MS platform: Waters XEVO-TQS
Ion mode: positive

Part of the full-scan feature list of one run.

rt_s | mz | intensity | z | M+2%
383 | 267.538 | 1.9e7 | - | -
383 | 831.858 | 1.7e7 | - | -
383 | 832.754 | 1.6e7 | - | -
383 | 359.594 | 1.4e7 | - | -
386 | 387.888 | 1.5e7 | - | -
386 | 239.946 | 1.4e7 | - | -
386 | 833.266 | 1.4e7 | - | -
386 | 358.697 | 1.3e7 | - | -
389 | 685.795 | 1.8e7 | - | -
389 | 686.051 | 1.8e7 | - | -
389 | 686.243 | 1.6e7 | - | -
389 | 832.434 | 1.6e7 | - | -
389 | 832.690 | 1.5e7 | - | -
389 | 686.307 | 1.4e7 | - | -
389 | 833.970 | 1.4e7 | - | -
389 | 683.362 | 1.3e7 | - | -
389 | 401.907 | 1.0e7 | - | -
389 | 799.151 | 9.7e6 | - | -
392 | 685.603 | 1.7e7 | - | -
392 | 686.179 | 1.6e7 | - | -
392 | 832.626 | 1.5e7 | - | -
392 | 834.034 | 1.1e7 | - | -
392 | 542.286 | 1.1e7 | - | -
392 | 686.755 | 1.1e7 | - | -
395 | 832.178 | 1.8e7 | - | -
395 | 831.730 | 1.8e7 | - | -
395 | 832.306 | 1.5e7 | - | -
395 | 831.602 | 1.5e7 | - | -
395 | 402.227 | 1.4e7 | - | -
395 | 833.074 | 1.4e7 | - | -
395 | 761.067 | 1.3e7 | - | -
395 | 686.435 | 1.2e7 | - | -
395 | 542.414 | 1.1e7 | - | -
395 | 686.819 | 1.0e7 | - | -
395 | 145.003 | 9.7e6 | - | -
399 | 832.242 | 1.8e7 | - | -
399 | 831.666 | 1.7e7 | - | -
399 | 831.538 | 1.4e7 | - | -
399 | 760.939 | 1.4e7 | - | -
399 | 609.689 | 1.3e7 | - | -
399 | 609.625 | 1.1e7 | - | -
402 | 760.555 | 1.5e7 | - | -
402 | 833.010 | 1.5e7 | - | -
402 | 358.377 | 1.4e7 | - | -
402 | 686.499 | 1.1e7 | - | -
405 | 831.794 | 1.7e7 | - | -
408 | 833.458 | 1.3e7 | - | -
408 | 402.355 | 1.3e7 | - | -
408 | 833.522 | 1.2e7 | - | -
408 | 609.561 | 1.1e7 | - | -
411 | 267.474 | 1.5e7 | - | -
411 | 401.971 | 1.2e7 | - | -
414 | 358.441 | 1.3e7 | - | -
418 | 358.505 | 1.3e7 | - | -
418 | 118.241 | 1.1e7 | - | -
421 | 239.882 | 1.3e7 | - | -
421 | 760.811 | 1.3e7 | - | -
421 | 489.797 | 1.1e7 | - | -
421 | 709.798 | 9.9e6 | - | -
421 | 145.067 | 9.9e6 | - | -
424 | 179.062 | 2.1e7 | - | -
424 | 179.254 | 2.1e7 | - | -
424 | 240.010 | 1.6e7 | - | -
424 | 358.825 | 1.5e7 | - | -
424 | 358.569 | 1.3e7 | - | -
424 | 358.890 | 1.2e7 | - | -
424 | 751.018 | 1.0e7 | - | -
427 | 161.969 | 1.2e7 | - | -
430 | 179.190 | 2.1e7 | - | -
430 | 181.303 | 1.2e7 | - | -
433 | 240.394 | 1.6e7 | - | -
433 | 180.663 | 1.2e7 | - | -
433 | 798.511 | 1.1e7 | - | -
433 | 139.625 | 1.1e7 | - | -
437 | 179.126 | 2.1e7 | - | -
437 | 178.678 | 1.9e7 | - | -
437 | 179.318 | 1.7e7 | - | -
440 | 609.817 | 9.7e6 | - | -
443 | 178.742 | 2.0e7 | - | -
443 | 162.097 | 1.2e7 | - | -
443 | 798.639 | 1.0e7 | - | -
449 | 162.161 | 1.3e7 | - | -
449 | 161.905 | 1.2e7 | - | -
456 | 118.177 | 1.6e7 | - | -
456 | 341.541 | 1.4e7 | - | -
459 | 118.049 | 1.9e7 | - | -
459 | 118.113 | 1.7e7 | - | -
462 | 250.765 | 2.1e7 | - | -
462 | 402.035 | 1.3e7 | - | -
462 | 750.698 | 1.2e7 | - | -
462 | 750.826 | 1.2e7 | - | -
462 | 339.877 | 1.1e7 | - | -
465 | 251.085 | 2.1e7 | - | -
465 | 362.730 | 1.9e7 | - | -
465 | 341.733 | 1.7e7 | - | -
465 | 402.099 | 1.2e7 | - | -
465 | 751.018 | 1.1e7 | - | -
465 | 709.733 | 1.1e7 | - | -
465 | 610.009 | 1.1e7 | - | -
468 | 253.005 | 2.1e7 | - | -
